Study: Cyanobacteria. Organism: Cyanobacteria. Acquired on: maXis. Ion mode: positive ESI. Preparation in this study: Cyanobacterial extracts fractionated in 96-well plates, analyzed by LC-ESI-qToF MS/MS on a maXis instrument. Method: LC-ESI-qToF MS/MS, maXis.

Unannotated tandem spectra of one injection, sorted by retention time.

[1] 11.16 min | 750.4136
# Peak m/z	rel. int.
320.861	2
494.561	3
653.320	3
656.306	2
693.354	3
694.350	3
695.349	3
696.350	2
709.379	100
710.381	31
711.379	39
712.383	20
713.382	3
746.497	2
746.846	3
747.486	3
747.859	4
750.409	8

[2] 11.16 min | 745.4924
# Peak m/z	rel. int.
101.091	10
200.952	12
226.947	11
313.277	9
444.355	9
489.247	15
490.252	10
494.563	9
497.300	16
498.310	11
522.601	11
653.319	14
693.346	18
709.381	100
710.379	24
724.582	10
743.536	11
745.487	70

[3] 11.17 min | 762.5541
# Peak m/z	rel. int.
134.995	11
159.962	11
226.952	24
349.285	13
352.901	20
362.927	10
364.167	13
367.201	10
388.859	10
486.389	9
495.536	9
554.795	10
580.966	10
598.553	12
736.968	9
759.574	11
760.585	11
762.549	100

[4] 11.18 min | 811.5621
# Peak m/z	rel. int.
185.040	7
201.037	8
226.950	4
301.087	8
373.107	14
377.268	4
385.185	11
461.355	5
485.233	5
497.306	14
569.326	11
570.333	4
583.345	4
639.414	4
669.422	6
793.541	7
809.527	5
811.556	100

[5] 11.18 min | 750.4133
# Peak m/z	rel. int.
96.881	2
545.371	2
644.488	2
653.318	4
693.352	5
694.361	4
695.352	2
696.365	2
708.551	2
709.381	100
710.385	44
711.381	54
712.383	15
713.382	4
717.971	2
746.858	3
747.494	3
750.409	6

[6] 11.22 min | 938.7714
# Peak m/z	rel. int.
203.050	10
226.950	53
362.924	10
368.907	10
397.243	12
416.846	11
430.919	11
465.224	10
469.178	10
522.595	100
523.599	38
566.890	11
634.878	9
755.776	11
770.848	20
802.777	9
811.791	10
935.598	13

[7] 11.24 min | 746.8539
# Peak m/z	rel. int.
128.952	4
226.954	9
242.924	4
306.901	4
342.948	4
344.827	4
375.184	4
434.802	4
436.892	4
461.381	4
510.363	4
693.340	9
694.345	7
709.381	100
710.383	40
711.382	17
744.832	4
746.845	5

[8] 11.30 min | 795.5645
# Peak m/z	rel. int.
127.038	10
282.821	9
313.263	9
320.273	10
320.861	17
378.283	9
388.853	11
497.311	10
521.199	10
524.827	9
539.321	25
540.310	10
573.816	9
592.800	14
793.416	10
793.539	14
793.619	9
795.558	100

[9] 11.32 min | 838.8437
# Peak m/z	rel. int.
158.960	17
226.951	100
294.942	18
362.924	38
430.912	43
498.902	19
523.333	18
558.882	15
566.890	57
567.888	23
634.874	19
702.863	32
707.435	37
708.441	18
770.846	22
835.582	15
836.955	15
838.840	24

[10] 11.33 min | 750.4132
# Peak m/z	rel. int.
135.002	8
187.121	8
326.020	6
420.892	7
465.208	6
683.470	8
694.361	6
695.339	6
696.355	6
709.171	7
709.382	100
709.481	6
710.384	54
711.384	82
712.379	25
746.850	7
747.498	26
748.509	13

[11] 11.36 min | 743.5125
# Peak m/z	rel. int.
158.964	7
200.948	7
239.234	10
270.987	6
273.138	7
351.203	7
427.335	8
430.918	8
469.277	7
566.881	10
608.883	7
612.938	7
679.808	9
740.609	11
741.400	7
741.579	7
741.676	8
743.507	100

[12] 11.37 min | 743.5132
# Peak m/z	rel. int.
95.081	6
163.144	5
226.947	8
243.197	5
326.871	4
441.292	4
469.281	5
472.899	5
489.783	4
490.342	4
585.118	5
596.803	4
631.387	9
665.457	4
740.610	5
741.574	5
741.662	4
743.507	100

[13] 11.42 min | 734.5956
# Peak m/z	rel. int.
158.962	10
226.952	26
338.265	85
339.268	18
362.920	9
394.262	9
408.264	10
430.908	17
478.346	7
521.415	11
522.594	8
534.416	11
566.887	7
618.463	6
716.574	8
717.580	12
732.827	6
734.589	100

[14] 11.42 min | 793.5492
# Peak m/z	rel. int.
146.112	15
196.119	9
210.116	7
226.952	12
226.985	8
313.104	7
319.251	8
352.794	7
378.266	7
385.227	7
498.296	10
537.301	15
571.367	7
591.369	8
593.825	9
616.539	7
657.430	8
793.540	100

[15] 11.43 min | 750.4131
# Peak m/z	rel. int.
158.966	9
254.287	9
370.165	9
399.316	8
469.263	8
495.326	8
639.508	8
685.431	12
693.358	10
709.378	100
709.476	10
710.390	30
711.379	33
712.389	12
713.376	9
746.832	16
747.498	13
747.844	14

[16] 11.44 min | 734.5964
# Peak m/z	rel. int.
226.952	3
338.266	55
339.269	12
394.254	4
395.263	3
408.273	6
430.915	4
492.366	5
506.384	2
507.381	2
520.394	7
521.397	2
562.445	4
592.455	3
632.490	2
716.578	6
717.581	4
734.592	100

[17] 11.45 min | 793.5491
# Peak m/z	rel. int.
142.930	11
204.118	8
252.886	11
291.218	8
299.117	8
319.238	8
320.861	21
420.882	15
489.353	9
492.753	10
497.307	29
521.141	9
537.308	16
550.421	11
583.383	9
660.797	11
729.795	12
793.545	100

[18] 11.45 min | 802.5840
# Peak m/z	rel. int.
226.949	10
286.172	6
338.265	56
339.268	10
362.925	10
394.253	7
408.264	7
430.913	7
520.393	8
716.581	11
717.582	7
734.589	100
735.596	39
736.597	18
756.579	14
757.565	18
800.567	7
802.576	7

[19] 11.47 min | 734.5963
# Peak m/z	rel. int.
226.950	6
338.266	48
339.269	11
362.926	3
366.300	3
394.259	3
408.272	4
430.913	4
520.396	5
534.413	3
562.443	5
563.446	3
592.452	4
632.489	9
633.489	3
716.579	6
717.588	5
734.591	100

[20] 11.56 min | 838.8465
# Peak m/z	rel. int.
146.118	6
158.962	9
188.074	6
226.949	100
243.942	8
294.937	13
362.928	9
430.913	21
454.161	6
498.904	8
566.883	56
615.081	7
634.873	16
698.474	6
702.856	23
770.852	11
775.462	7
834.611	7

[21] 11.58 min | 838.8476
# Peak m/z	rel. int.
157.072	9
158.962	28
226.949	100
294.941	11
362.925	25
397.201	10
425.483	9
430.911	36
498.896	23
547.251	11
566.887	66
582.187	9
587.462	10
634.868	30
675.486	9
698.989	10
702.861	52
770.851	15

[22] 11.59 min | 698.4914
# Peak m/z	rel. int.
109.097	11
158.964	16
214.150	10
216.914	10
226.949	100
289.239	12
294.948	11
362.917	17
400.831	11
430.909	32
498.894	21
553.449	11
561.441	10
566.884	26
588.959	11
611.417	10
665.916	10
696.652	15

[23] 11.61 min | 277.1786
# Peak m/z	rel. int.
153.049	74
169.976	58
208.945	77
221.145	89
222.001	76
236.189	89
254.062	76
255.073	100
258.125	63
273.867	56
275.153	77

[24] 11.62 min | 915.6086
# Peak m/z	rel. int.
125.127	51
158.960	54
226.949	100
241.182	49
294.954	49
331.239	52
357.217	54
371.160	49
457.216	56
494.560	100
495.565	97
566.887	51
589.269	98
675.315	49
677.487	52
836.224	51
874.873	53
913.967	53

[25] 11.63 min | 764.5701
# Peak m/z	rel. int.
157.119	4
158.961	7
226.948	11
242.920	4
286.904	4
294.942	4
347.221	4
400.301	5
401.840	4
424.252	5
498.891	6
522.606	6
561.389	4
698.489	4
730.461	4
760.821	5
762.548	4
764.561	100

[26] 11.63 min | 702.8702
# Peak m/z	rel. int.
158.962	41
175.137	12
226.949	70
304.283	11
362.921	43
430.909	100
438.497	12
473.384	10
498.901	22
566.883	33
567.881	12
634.875	14
698.982	57
699.488	35
699.996	14
700.342	11
700.463	12
700.503	14

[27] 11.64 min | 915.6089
# Peak m/z	rel. int.
172.115	11
226.953	38
242.923	13
243.941	22
355.267	11
362.930	12
439.505	17
494.561	31
495.565	16
515.247	12
515.322	12
590.283	13
640.286	12
673.705	14
765.567	12
882.164	11
913.634	13
915.596	100

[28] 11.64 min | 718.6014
# Peak m/z	rel. int.
106.985	38
115.075	57
158.965	38
167.005	46
226.949	100
239.190	46
249.085	36
277.177	38
362.908	37
430.899	38
446.894	49
456.824	42
583.869	65
683.530	42
686.432	38
716.504	60
716.572	46
716.787	36

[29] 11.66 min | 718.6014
# Peak m/z	rel. int.
106.948	6
158.962	5
226.948	9
242.921	5
243.948	5
306.211	5
310.924	6
362.927	9
430.915	5
437.887	6
498.903	5
515.893	11
539.782	5
566.883	5
680.352	5
715.426	5
716.548	5
718.591	100

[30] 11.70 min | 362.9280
# Peak m/z	rel. int.
90.993	9
109.071	5
158.963	61
195.091	4
226.949	100
227.990	7
229.182	4
237.795	5
261.108	5
263.119	5
320.183	5
360.235	4
361.151	7
361.233	6
361.272	3

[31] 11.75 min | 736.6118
# Peak m/z	rel. int.
226.951	15
340.280	54
341.288	12
362.924	6
396.274	7
410.286	6
430.910	13
494.382	9
494.567	5
498.899	6
508.396	11
523.598	5
566.883	5
594.474	7
604.453	5
606.449	5
734.588	16
736.605	100

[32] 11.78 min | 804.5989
# Peak m/z	rel. int.
146.116	20
158.962	29
226.951	37
340.281	100
341.287	24
362.918	33
396.263	26
430.914	39
498.904	18
523.428	16
523.583	16
550.439	15
606.451	17
718.593	17
736.606	77
737.605	56
758.577	27
759.593	21

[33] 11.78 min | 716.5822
# Peak m/z	rel. int.
216.895	7
226.946	14
228.957	7
358.202	7
430.919	17
456.827	7
466.522	7
492.271	7
515.887	7
582.791	7
647.984	8
651.357	11
651.403	8
678.600	7
713.565	11
714.589	8
714.916	8
716.580	100

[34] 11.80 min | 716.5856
# Peak m/z	rel. int.
154.157	6
158.962	7
226.946	10
250.968	5
283.266	6
320.857	7
362.933	6
399.296	5
446.875	7
447.899	8
461.787	5
498.894	6
643.556	6
679.392	5
712.575	7
713.521	6
713.589	7
716.578	100

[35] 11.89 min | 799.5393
# Peak m/z	rel. int.
158.964	6
226.950	12
313.273	6
430.918	5
497.304	14
498.318	9
499.315	4
525.931	4
543.292	11
566.880	3
607.480	3
666.845	3
702.861	3
734.579	3
736.612	10
765.455	3
796.588	3
799.532	100

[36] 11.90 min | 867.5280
# Peak m/z	rel. int.
158.961	10
226.952	23
228.957	9
242.928	10
260.129	11
347.201	9
362.925	15
430.912	13
480.380	9
497.304	15
498.315	10
543.289	18
566.897	19
606.462	22
728.789	10
736.585	15
799.530	100
800.536	65

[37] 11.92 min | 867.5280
# Peak m/z	rel. int.
146.114	9
226.950	42
253.868	8
299.068	13
320.868	14
431.918	13
497.309	19
498.303	15
498.905	9
543.284	15
544.288	16
566.889	10
799.529	100
800.537	84
801.533	31
802.547	12
821.505	13
865.850	11

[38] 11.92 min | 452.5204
# Peak m/z	rel. int.
178.988	8
180.986	6
189.130	8
235.132	6
250.880	8
259.022	7
261.018	5
371.154	5
385.208	6
386.189	7
396.041	6
413.342	5
414.261	5
450.205	7
450.245	7
450.420	5
450.475	6
452.517	100

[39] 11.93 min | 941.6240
# Peak m/z	rel. int.
226.950	25
227.951	8
353.103	8
362.923	12
363.930	12
399.308	8
430.918	19
482.537	8
498.902	8
522.590	19
523.602	26
604.627	9
685.449	8
774.250	8
801.548	8
896.669	9
939.577	12
941.614	100

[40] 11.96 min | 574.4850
# Peak m/z	rel. int.
158.959	4
238.262	4
265.268	4
276.196	5
439.156	4
441.295	5
442.302	4
488.405	4
492.550	4
525.474	4
530.413	4
531.051	5
540.315	5
565.904	4
571.394	6
572.455	6
572.504	4
574.478	100

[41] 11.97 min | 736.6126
# Peak m/z	rel. int.
226.948	100
228.951	11
261.218	10
338.258	25
340.279	25
362.929	10
430.913	36
494.559	19
498.908	16
530.514	11
594.491	11
606.470	19
619.534	13
675.963	11
699.474	11
732.834	13
733.528	19
734.573	22

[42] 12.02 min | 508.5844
# Peak m/z	rel. int.
226.954	20
230.933	5
239.203	5
254.287	5
256.297	4
271.321	4
284.292	5
366.894	4
371.154	4
371.188	6
438.962	4
441.302	6
449.369	4
466.977	4
474.243	5
506.404	5
506.536	7
508.579	100

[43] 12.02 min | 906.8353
# Peak m/z	rel. int.
86.907	9
158.963	23
226.949	100
227.950	10
270.967	10
362.925	20
430.916	20
494.572	12
566.259	10
566.887	20
634.874	27
661.309	16
662.315	11
702.856	16
770.857	15
903.564	20
903.670	14
906.827	11

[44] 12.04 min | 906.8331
# Peak m/z	rel. int.
158.963	26
226.949	100
294.935	20
311.935	12
362.920	32
430.907	26
431.909	11
498.900	12
566.890	39
574.510	11
575.259	16
576.261	13
653.617	13
661.295	32
702.863	17
770.848	26
903.556	26
904.570	23

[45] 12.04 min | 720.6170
# Peak m/z	rel. int.
135.073	9
158.960	20
226.951	23
226.978	11
239.150	12
339.730	10
447.899	15
494.559	12
498.893	13
585.391	11
650.968	10
685.401	10
717.452	10
717.494	12
717.576	13
718.590	22
718.819	22
720.609	100

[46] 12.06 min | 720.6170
# Peak m/z	rel. int.
214.152	8
226.951	25
430.916	9
447.900	7
515.882	9
583.743	8
679.441	7
716.664	9
716.781	8
717.014	7
717.567	13
717.647	9
717.800	12
717.880	8
718.502	7
718.602	12
718.812	24
720.610	100

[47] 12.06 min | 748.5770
# Peak m/z	rel. int.
216.919	12
226.951	23
227.952	14
243.095	11
251.091	16
275.155	11
362.945	11
417.896	11
447.927	17
470.378	14
494.563	27
521.308	11
587.456	11
709.377	25
710.387	21
711.374	41
746.859	21
748.571	100

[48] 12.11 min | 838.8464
# Peak m/z	rel. int.
147.117	9
158.963	20
226.949	100
362.925	27
366.906	8
430.914	42
431.916	11
494.569	12
498.896	20
566.888	31
593.379	9
634.876	32
702.862	39
703.858	13
704.867	10
770.833	17
771.849	8
838.843	15

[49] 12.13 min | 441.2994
# Peak m/z	rel. int.
158.966	7
214.253	7
238.953	6
245.112	8
255.274	6
284.808	7
286.309	7
308.143	6
311.190	10
371.163	7
372.164	7
375.985	7
424.421	6
438.499	100
438.674	6
439.155	7
439.505	65
441.297	97

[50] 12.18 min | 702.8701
# Peak m/z	rel. int.
158.963	36
159.972	8
226.950	84
227.998	8
294.936	8
362.926	27
430.913	100
431.064	7
431.922	9
496.916	8
498.908	18
499.896	8
566.890	27
634.880	12
699.575	12
699.995	9
700.407	7
702.861	7

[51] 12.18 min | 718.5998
# Peak m/z	rel. int.
107.952	7
158.963	7
226.950	10
227.955	7
309.204	7
321.158	7
325.180	7
353.236	9
374.303	8
438.339	7
480.552	7
498.904	9
583.744	7
589.403	8
715.445	7
716.487	7
716.585	19
718.598	100

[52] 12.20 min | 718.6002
# Peak m/z	rel. int.
158.962	6
226.950	8
352.835	3
362.932	4
412.388	3
430.900	5
446.791	3
447.902	6
498.897	5
569.784	3
647.542	3
686.435	3
714.427	3
714.900	3
715.433	5
716.575	7
716.968	3
718.594	100

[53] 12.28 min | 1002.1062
# Peak m/z	rel. int.
148.954	11
156.134	11
158.964	15
218.097	12
226.952	49
294.953	10
335.224	9
354.907	10
362.925	28
430.927	9
494.568	100
495.577	40
496.578	10
508.547	9
635.876	10
702.874	11
838.824	10
864.800	11

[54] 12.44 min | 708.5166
# Peak m/z	rel. int.
226.951	8
383.140	9
432.905	10
439.200	16
495.265	100
496.267	28
498.267	7
551.329	58
552.330	30
607.384	8
663.450	38
664.454	23
665.466	11
705.462	7
706.407	17
706.480	9
706.933	11
708.507	54

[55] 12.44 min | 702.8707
# Peak m/z	rel. int.
158.962	35
226.949	67
227.948	19
228.956	8
294.935	12
362.923	31
430.911	100
431.907	8
432.917	14
439.198	14
495.258	21
498.898	44
499.892	16
566.885	27
636.420	8
663.463	16
699.911	8
700.625	9

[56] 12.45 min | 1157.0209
# Peak m/z	rel. int.
138.069	5
158.963	4
226.951	15
243.936	4
362.926	6
429.117	4
491.547	4
494.565	100
495.243	4
495.569	40
496.569	11
498.900	15
663.526	4
854.652	4
883.668	4
943.741	4
978.891	4
1157.006	22

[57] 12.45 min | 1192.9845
# Peak m/z	rel. int.
158.971	5
226.951	5
336.918	5
362.926	7
430.919	7
498.909	5
522.588	5
530.499	5
532.330	7
536.567	7
583.873	7
685.432	100
686.439	49
687.442	14
688.122	5
688.454	6
726.439	6
1192.976	13

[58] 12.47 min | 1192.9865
# Peak m/z	rel. int.
158.963	6
226.948	12
263.125	4
294.944	4
362.925	8
436.193	4
498.890	6
530.523	4
530.835	5
535.605	4
583.883	5
633.427	5
685.434	100
686.439	45
687.445	7
726.460	7
727.437	4
1048.818	4

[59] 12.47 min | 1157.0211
# Peak m/z	rel. int.
226.953	14
242.924	5
311.928	4
362.927	5
415.968	4
491.339	4
494.565	100
495.569	33
496.570	5
498.905	11
634.875	4
685.444	4
686.455	4
727.455	4
1061.373	4
1118.405	4
1153.833	4
1157.006	12

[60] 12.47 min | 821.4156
# Peak m/z	rel. int.
116.990	9
158.957	14
161.066	10
161.103	16
162.131	8
164.137	15
226.947	21
312.139	10
392.938	9
456.881	9
527.355	9
625.855	10
634.855	9
685.435	100
686.443	74
687.438	19
817.629	8
818.653	9

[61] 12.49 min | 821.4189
# Peak m/z	rel. int.
156.138	7
158.962	13
161.106	33
162.113	12
226.948	32
272.129	8
317.206	8
353.261	8
362.933	7
430.910	11
499.900	8
685.434	100
686.438	51
687.444	9
702.852	8
762.812	8
775.470	10
817.637	10

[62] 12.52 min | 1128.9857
# Peak m/z	rel. int.
226.952	23
362.926	14
377.445	6
380.918	6
423.294	7
430.912	14
464.214	6
466.531	100
467.538	30
468.529	15
472.514	10
472.891	7
498.902	8
556.864	7
855.841	7
988.034	7
990.780	9
1062.292	9
